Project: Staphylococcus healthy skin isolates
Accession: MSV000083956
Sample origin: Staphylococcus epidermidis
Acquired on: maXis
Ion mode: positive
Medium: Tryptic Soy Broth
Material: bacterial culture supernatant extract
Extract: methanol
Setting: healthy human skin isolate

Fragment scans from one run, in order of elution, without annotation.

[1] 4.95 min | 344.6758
mz,intensity
105.0330,9
116.0714,82
183.1525,8
193.1248,11
234.0176,10
253.1460,11
267.0850,10
268.0717,24
269.0699,11
289.1804,11
321.0916,11
335.1499,100
336.1308,11
336.1569,9

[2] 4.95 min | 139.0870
mz,intensity
92.0501,4
98.9836,5
109.0748,15
121.0728,16
139.0887,100

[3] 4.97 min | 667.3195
mz,intensity
86.0930,11
120.0797,14
246.1289,9
263.9081,9
264.1142,43
282.1086,11
285.1600,10
292.1037,100
293.1070,17
344.1715,12
360.1880,17
443.2847,10
535.2829,10
545.2643,10

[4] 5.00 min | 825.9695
mz,intensity
198.0908,16
205.0920,16
286.1317,15
301.9293,15
324.9318,27
344.1794,28
417.1436,25
509.2757,15
581.9286,27
625.3494,15
693.9402,22
713.9711,16
714.1641,15
825.9738,100

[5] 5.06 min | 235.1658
mz,intensity
189.0483,7
235.1683,100

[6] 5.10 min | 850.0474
mz,intensity
234.0850,7
248.9077,9
312.9547,7
314.1581,7
318.9200,7
411.9523,8
431.9532,8
543.9882,6
605.2127,8
695.9827,6
808.0002,100
809.0148,31
810.0175,7
850.0481,38

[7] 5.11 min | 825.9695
mz,intensity
230.1192,11
239.0595,10
277.0844,9
281.1858,13
361.1368,9
449.9131,15
469.6927,9
523.2481,11
545.7338,10
567.9581,11
694.9426,10
725.4291,9
823.0374,16
825.9703,100

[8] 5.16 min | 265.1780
mz,intensity
200.0942,11
205.1266,90
222.9106,28
233.1158,100
248.1334,27

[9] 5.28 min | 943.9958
mz,intensity
242.1621,29
244.1210,23
248.8364,14
267.1761,25
359.1320,15
407.9848,15
532.9869,14
540.1910,13
566.4388,14
580.3901,14
595.7301,13
620.2349,15
940.5963,15
943.9883,100

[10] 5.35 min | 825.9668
mz,intensity
129.0999,89
259.9292,69
265.8876,100
302.7416,67
323.1361,100
339.0718,89
354.7665,67
418.0603,84
446.9731,75
533.0247,98
581.9398,81
693.9526,94
821.9762,77
823.8438,72

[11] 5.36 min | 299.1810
mz,intensity
95.0834,21
151.1001,21
157.0879,19
239.2410,19
253.1791,21
257.2223,15
258.2391,13
258.2661,21
261.2254,22
274.9937,18
275.2570,20
279.2181,23
294.0048,21
299.1835,100

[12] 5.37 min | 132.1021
mz,intensity
86.0728,7
86.0967,38
132.1035,100

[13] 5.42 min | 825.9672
mz,intensity
245.8838,16
261.9010,19
347.9268,21
370.0394,22
377.9033,16
398.1394,16
455.2470,16
458.9330,19
459.9506,19
460.0233,23
596.7610,17
693.9299,45
708.3868,17
825.9553,100

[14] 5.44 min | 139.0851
mz,intensity
75.4412,6
139.0870,100

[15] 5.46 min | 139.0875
mz,intensity
98.0572,22
121.0210,16
121.0801,16
139.0884,100

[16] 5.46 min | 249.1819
mz,intensity
107.0785,11
165.0513,10
225.1396,3
229.0695,11
249.1785,100

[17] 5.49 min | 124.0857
mz,intensity
106.0682,18
124.0865,100

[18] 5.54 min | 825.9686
mz,intensity
184.0999,20
228.8089,15
248.9143,19
276.1282,16
291.1351,14
337.1445,16
353.9205,15
357.8828,23
358.8993,20
359.9108,19
421.1840,18
561.9212,17
693.9354,20
825.9639,100

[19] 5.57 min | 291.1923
mz,intensity
83.0190,12
116.0571,11
165.8861,10
166.0974,16
176.0132,10
178.2063,4
181.0992,6
181.1288,17
188.9215,10
202.9103,4
233.1288,17
256.1590,14
289.1699,14
291.1895,100

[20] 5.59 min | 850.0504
mz,intensity
156.0692,10
256.9637,9
258.9798,10
342.1764,10
368.2483,9
543.9384,9
566.9272,12
693.9941,9
775.2421,9
807.9126,21
807.9974,100
808.9593,10
808.9965,18
845.6797,9

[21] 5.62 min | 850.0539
mz,intensity
233.0800,21
288.0013,22
469.3048,23
469.9627,22
493.2262,27
523.9442,23
550.8796,21
675.9962,37
788.9612,29
807.9979,100
808.9691,26
809.9766,25
810.0258,34
850.0452,92

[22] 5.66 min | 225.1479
mz,intensity
207.1161,14
225.1471,100

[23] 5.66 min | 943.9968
mz,intensity
160.0033,16
267.1013,12
337.0013,16
353.1800,12
357.1494,15
363.0279,12
383.1573,15
571.3265,12
694.9752,21
746.9397,12
818.0566,12
843.9239,16
918.2841,12
943.9914,100

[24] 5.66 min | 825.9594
mz,intensity
115.0280,16
181.1035,15
229.1674,22
234.9235,15
264.8849,14
274.9340,19
319.9411,17
343.9407,15
386.8063,14
411.9382,15
581.9376,35
602.9830,20
617.7800,18
825.9688,100

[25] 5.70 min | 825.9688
mz,intensity
282.8518,15
291.9424,14
348.0527,16
375.8952,18
446.1908,18
458.1996,15
470.8459,17
541.9075,18
581.9384,30
584.9247,13
626.3420,16
632.9604,14
693.9499,19
825.9760,100

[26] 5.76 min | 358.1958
mz,intensity
80.9503,15
212.2447,28
251.1646,30
257.1142,16
290.0747,15
299.1378,41
299.1664,100
299.2172,4
300.1095,16
300.1991,19
322.1616,22
329.1721,15
356.1066,15
356.2409,17

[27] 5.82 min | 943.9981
mz,intensity
164.9293,14
233.1261,16
365.1128,20
492.0258,12
500.9933,21
572.1025,15
585.2712,15
636.9191,13
731.9437,16
790.1835,11
844.1044,14
848.2230,24
917.0282,15
943.9891,100

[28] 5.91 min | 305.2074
mz,intensity
206.0652,12
231.8935,15
236.0345,5
237.7944,5
245.1505,6
278.1660,11
305.2081,100

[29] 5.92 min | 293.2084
mz,intensity
102.1250,13
189.1225,12
234.1166,11
293.2051,100

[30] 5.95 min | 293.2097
mz,intensity
92.9877,3
138.9039,10
176.0384,8
221.1189,10
235.1566,11
273.2089,8
277.2110,15
277.2427,5
279.3146,2
291.1887,8
291.2533,4
293.2055,100

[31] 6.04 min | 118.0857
mz,intensity
118.0645,43
118.0871,100

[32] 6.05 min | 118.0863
mz,intensity
118.0326,12
118.0547,15
118.0856,100

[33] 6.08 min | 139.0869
mz,intensity
138.0513,24
139.0808,100
139.5432,8

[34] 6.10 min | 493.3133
mz,intensity
219.1020,8
299.1661,24
301.8997,14
323.1117,10
346.1082,9
391.1817,9
410.2122,11
422.0211,11
437.1500,15
459.0308,9
473.3040,11
485.9852,11
491.3033,10
493.3070,100

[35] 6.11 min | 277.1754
mz,intensity
159.1274,20
160.0724,10
175.1135,9
178.0927,11
189.0078,5
194.8625,9
219.1067,14
221.1161,28
222.2686,5
233.1311,11
235.1764,24
236.1718,11
259.0350,12
277.1793,100

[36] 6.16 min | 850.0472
mz,intensity
248.9224,13
359.0092,16
436.3179,29
643.9948,12
675.8957,14
675.9843,31
677.9664,11
693.9873,13
765.9767,18
807.7569,12
808.0042,100
809.0184,13
809.9810,14
850.0348,49

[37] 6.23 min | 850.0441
mz,intensity
129.0969,12
227.9271,11
236.9347,12
267.0103,12
318.9204,12
328.9676,12
432.9268,13
523.9459,14
538.1718,11
563.9695,22
807.9075,12
808.0001,100
809.0146,22
850.0464,79

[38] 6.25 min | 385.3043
mz,intensity
82.9460,13
101.0715,17
120.0535,19
129.0698,44
130.0134,13
130.0514,100
147.0751,22
174.0273,18
236.0590,15
313.0752,14
344.7912,15
347.0204,12
368.2100,13
368.2909,22

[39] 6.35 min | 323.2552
mz,intensity
109.9493,6
220.1139,24
225.1425,16
323.2524,100

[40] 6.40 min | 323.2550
mz,intensity
245.1134,7
317.1035,8
323.2531,100

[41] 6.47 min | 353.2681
mz,intensity
82.9473,10
99.0625,10
119.0809,6
267.1294,8
271.1611,8
313.1947,9
315.1952,5
331.2976,19
335.2417,8
335.2985,8
349.2988,7
351.1761,6
351.2535,14
353.2670,100

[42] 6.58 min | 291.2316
mz,intensity
229.0560,6
231.1706,16
242.2519,12
250.8027,4
268.8100,15
291.2273,100

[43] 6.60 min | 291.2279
mz,intensity
80.9307,13
233.1162,26
289.1391,16
291.2267,100

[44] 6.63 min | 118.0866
mz,intensity
97.9979,11
107.5183,18
118.0851,100

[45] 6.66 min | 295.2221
mz,intensity
149.1275,5
207.0961,15
209.0779,17
215.1355,9
221.1153,15
247.9863,17
293.1407,14
293.2035,66
295.2198,100

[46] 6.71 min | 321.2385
mz,intensity
218.9821,92
222.0294,100
284.8885,98
319.2195,88
319.2499,76
319.2796,30

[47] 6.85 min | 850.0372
mz,intensity
109.1005,13
186.9153,14
236.9564,17
266.9306,11
425.2673,15
430.6968,13
514.2718,12
523.9491,13
551.1246,12
655.9920,15
676.0010,15
807.9909,90
808.0090,100
808.9870,17

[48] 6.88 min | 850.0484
mz,intensity
229.7709,20
254.9723,15
388.8741,15
476.2280,13
482.9976,16
531.2579,16
532.2775,14
539.3113,15
655.9594,20
676.0020,18
789.9615,14
808.0068,100
808.9993,30
850.0508,27

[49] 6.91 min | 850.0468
mz,intensity
226.9226,22
232.9132,26
277.9510,19
280.9651,19
299.9318,25
332.0547,27
523.9144,21
563.9669,20
797.2731,17
807.8489,29
807.8970,26
808.0003,100
809.0065,90
850.0540,55

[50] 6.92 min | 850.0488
mz,intensity
229.1445,19
232.9124,14
275.0259,15
299.9213,21
317.9256,15
339.9308,20
359.9333,17
547.2307,23
616.6567,15
675.9785,34
807.8619,13
807.9890,100
808.9989,26
809.9416,14

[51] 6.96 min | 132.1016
mz,intensity
86.0641,12
86.0965,13
132.0995,100

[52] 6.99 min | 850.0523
mz,intensity
101.0598,10
227.9260,13
232.9713,10
308.9543,16
348.9731,23
359.9532,13
368.9696,12
542.9685,11
543.9470,11
563.9748,10
675.9781,10
676.9800,12
807.9969,100
850.0468,19

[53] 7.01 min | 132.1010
mz,intensity
86.0951,30
132.0970,100

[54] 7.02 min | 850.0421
mz,intensity
247.9177,10
254.8258,12
262.1752,11
278.9726,11
420.1367,14
431.9564,13
543.9578,21
583.9785,21
655.9788,11
675.9760,18
696.0065,17
730.4516,11
808.0146,100
809.0040,13

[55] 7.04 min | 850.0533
mz,intensity
248.9108,26
320.9274,17
350.9950,20
412.9489,16
433.9450,20
460.9757,20
469.8754,18
471.9604,20
562.3302,16
675.9880,23
716.9104,16
807.9975,100
809.0046,27
850.0425,38

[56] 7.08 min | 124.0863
mz,intensity
122.9618,10
123.0443,14
123.0719,11
123.1014,9
124.0566,8
124.0859,100

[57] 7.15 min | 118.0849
mz,intensity
118.0698,13
118.0869,100
118.1238,18

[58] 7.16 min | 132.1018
mz,intensity
86.0958,15
132.1050,100

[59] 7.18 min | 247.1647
mz,intensity
124.0857,100
125.0846,24
206.1265,13

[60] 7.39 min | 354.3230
mz,intensity
129.0658,22
140.9011,22
149.1369,25
161.1302,28
169.1465,21
193.1664,25
212.1969,21
228.1989,21
230.1409,22
319.2975,35
320.2248,23
331.3032,100
332.3066,38
336.3099,37

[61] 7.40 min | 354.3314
mz,intensity
95.0841,15
99.0628,18
118.0866,15
123.0944,16
125.0949,17
145.1070,15
171.1411,25
228.1989,17
263.2059,17
319.3046,43
329.0979,15
331.2945,25
336.3246,40
354.3271,100

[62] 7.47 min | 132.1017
mz,intensity
86.0971,77
132.1008,100

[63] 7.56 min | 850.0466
mz,intensity
317.9385,11
319.9294,10
355.9643,11
449.9478,12
523.9000,13
541.0204,13
593.3281,11
670.3505,15
675.9282,11
807.9169,15
807.9910,100
809.0151,17
813.1495,11
837.0781,11

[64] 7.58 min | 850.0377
mz,intensity
101.0730,19
175.9933,16
236.9601,13
297.9265,14
359.9315,15
411.9265,18
448.7372,11
472.9498,16
563.9800,17
675.9859,22
807.9146,15
808.0105,100
808.9944,38
810.0118,18

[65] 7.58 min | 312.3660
mz,intensity
201.1153,100
254.8190,88
268.2636,90
270.2565,24

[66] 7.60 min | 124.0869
mz,intensity
123.0716,13
124.0426,14
124.0866,100

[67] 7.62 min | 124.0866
mz,intensity
122.0995,9
124.0867,100

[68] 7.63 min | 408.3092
mz,intensity
178.1190,47
181.1051,16
192.1359,70
194.1138,20
206.1560,27
235.0799,16
236.1568,100
237.1555,25
237.1811,16
237.2266,19
244.1592,19
250.1717,55
251.1778,18
266.1702,31

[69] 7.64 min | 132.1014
mz,intensity
86.0822,4
86.0994,15
132.1042,100

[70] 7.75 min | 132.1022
mz,intensity
86.0971,78
121.9708,17
132.0998,100

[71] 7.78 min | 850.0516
mz,intensity
169.1550,21
181.9897,25
184.8918,27
246.9183,22
306.0962,23
317.9520,26
360.9249,20
461.9776,27
471.9573,29
543.9202,22
675.9766,20
676.0172,18
807.9440,58
807.9955,100

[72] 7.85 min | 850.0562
mz,intensity
162.9518,15
314.9767,12
493.4021,36
494.0179,14
497.6970,10
523.8890,11
563.9819,13
607.2803,15
675.9185,15
675.9735,10
807.9995,100
808.6986,14
847.1274,13
850.0504,52

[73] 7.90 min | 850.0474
mz,intensity
161.0305,20
184.8319,19
236.9571,27
258.9706,23
286.8016,17
295.1650,23
299.9260,21
344.8089,20
357.9541,18
424.9233,22
583.9868,20
695.9890,20
808.0074,100
850.0422,39

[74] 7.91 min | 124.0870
mz,intensity
123.0886,5
123.9630,6
123.9807,2
124.0662,28
124.0884,100

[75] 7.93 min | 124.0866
mz,intensity
123.0887,27
123.6914,13
124.0885,100
124.3581,9

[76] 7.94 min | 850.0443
mz,intensity
108.1210,16
123.0784,13
246.9192,14
254.9731,15
258.9685,13
319.9402,13
339.9413,19
431.9646,14
655.9694,16
675.9082,15
711.5198,15
808.0081,100
809.0121,20
850.0363,39

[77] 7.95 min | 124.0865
mz,intensity
123.0768,3
123.0920,12
123.1125,14
124.0881,100

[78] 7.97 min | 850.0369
mz,intensity
258.9543,14
320.9093,16
374.9204,14
386.9806,15
387.1983,16
449.9516,14
675.9584,19
675.9928,24
730.4412,16
775.7412,15
807.6593,15
807.9345,27
807.9985,100
809.0183,26

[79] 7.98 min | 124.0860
mz,intensity
123.0733,11
124.0629,18
124.0865,100
124.2497,3

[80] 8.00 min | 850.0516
mz,intensity
176.0682,25
242.8424,45
249.9069,23
318.9219,22
360.7695,19
403.1121,22
456.8457,19
650.3730,30
807.8660,27
807.9114,27
808.0018,100
808.9932,37
809.0300,49
850.0547,47

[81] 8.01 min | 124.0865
mz,intensity
123.0832,11
124.0850,100

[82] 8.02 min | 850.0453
mz,intensity
267.9991,22
307.9540,26
319.9465,15
327.1365,22
357.0337,18
471.9555,24
483.9645,17
582.9563,19
678.9752,19
808.0014,100
808.9585,17
809.0157,32
847.3248,20
850.0387,81

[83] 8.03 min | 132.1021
mz,intensity
86.0956,23
121.9600,12
132.0985,100

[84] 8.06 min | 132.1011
mz,intensity
86.0902,19
132.1026,100

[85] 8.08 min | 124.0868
mz,intensity
105.9303,5
124.0867,100

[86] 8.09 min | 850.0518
mz,intensity
156.9879,20
245.9430,14
276.9747,14
299.9316,13
409.9182,13
431.9629,12
441.9934,12
563.9070,24
675.9926,14
693.9595,15
696.0042,12
804.3046,14
807.9988,100
808.9998,27

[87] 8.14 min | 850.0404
mz,intensity
177.9867,19
228.9059,14
258.9350,16
299.9266,15
317.9509,19
319.9344,25
328.9654,15
635.9218,19
675.9113,21
675.9757,37
807.8969,32
807.9999,100
808.0601,23
847.6036,15

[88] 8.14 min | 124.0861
mz,intensity
123.0764,15
123.9640,11
124.0898,100

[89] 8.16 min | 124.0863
mz,intensity
106.0814,2
124.0869,100

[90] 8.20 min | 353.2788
mz,intensity
150.1015,92
182.1117,77
199.1609,65
225.0180,100
291.1575,45
307.2323,35
336.2342,85
351.1237,68

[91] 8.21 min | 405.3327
mz,intensity
97.0836,2
219.1096,7
331.1626,3
347.3315,3
355.7016,1
356.2607,1
361.8656,2
362.0095,2
371.2656,2
376.9837,3
385.2007,4
403.3000,4
405.3322,100
